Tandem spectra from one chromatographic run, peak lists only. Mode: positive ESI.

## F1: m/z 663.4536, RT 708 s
- [55.028,4]
- [57.071,21]
- [74.097,7]
- [303.332,6]
- [327.078,39]
- [383.140,48]
- [439.203,69]
- [495.266,100]
- [551.329,36]
- [607.390,9]
- [663.455,5]

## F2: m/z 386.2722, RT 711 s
- [57.071,15]
- [74.097,100]
- [210.072,3]
- [280.184,3]

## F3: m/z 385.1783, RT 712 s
- [74.097,9]
- [303.340,12]
- [385.180,100]

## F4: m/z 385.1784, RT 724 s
- [51.953,4]
- [74.097,22]
- [223.919,7]
- [267.843,5]
- [385.182,100]

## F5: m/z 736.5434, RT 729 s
- [57.071,15]
- [74.097,100]
- [217.116,39]
- [251.161,5]
- [303.337,8]
- [357.147,18]
- [439.201,6]
- [495.261,10]
- [594.637,7]

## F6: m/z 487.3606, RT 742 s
- [74.097,26]
- [217.883,24]
- [303.329,5]
- [487.362,100]

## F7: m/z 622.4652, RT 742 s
- [74.097,12]
- [77.025,6]
- [88.906,6]
- [93.052,5]
- [112.078,7]
- [350.230,11]
- [408.935,6]
- [622.469,100]

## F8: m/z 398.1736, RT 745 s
- [74.097,11]
- [93.977,6]
- [161.871,5]
- [209.874,5]
- [341.084,5]
- [357.147,100]
- [373.084,6]
- [392.325,5]

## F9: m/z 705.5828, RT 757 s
- [55.994,3]
- [69.985,2]
- [74.097,3]
- [90.977,3]
- [183.122,3]
- [197.906,3]
- [216.834,18]
- [303.337,7]
- [309.797,3]
- [357.149,8]
- [371.162,14]
- [377.070,3]
- [705.583,100]

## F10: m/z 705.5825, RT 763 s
- [55.907,3]
- [74.097,15]
- [102.859,3]
- [123.133,3]
- [135.877,4]
- [217.975,18]
- [357.144,14]
- [368.432,3]
- [371.161,15]
- [518.253,3]
- [705.584,100]

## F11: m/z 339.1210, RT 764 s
- [62.982,5]
- [64.944,4]
- [98.104,4]
- [303.335,5]
- [339.122,100]

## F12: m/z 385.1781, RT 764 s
- [374.737,6]
- [385.182,100]

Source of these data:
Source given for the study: environmental samples
Acquired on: Q Exactive HF
Preparation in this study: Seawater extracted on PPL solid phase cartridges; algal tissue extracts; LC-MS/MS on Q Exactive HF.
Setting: kelp forest site 1
Extract: PPL solid phase extraction
Water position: Mid_water
Material: seawater dissolved organic matter
Dataset: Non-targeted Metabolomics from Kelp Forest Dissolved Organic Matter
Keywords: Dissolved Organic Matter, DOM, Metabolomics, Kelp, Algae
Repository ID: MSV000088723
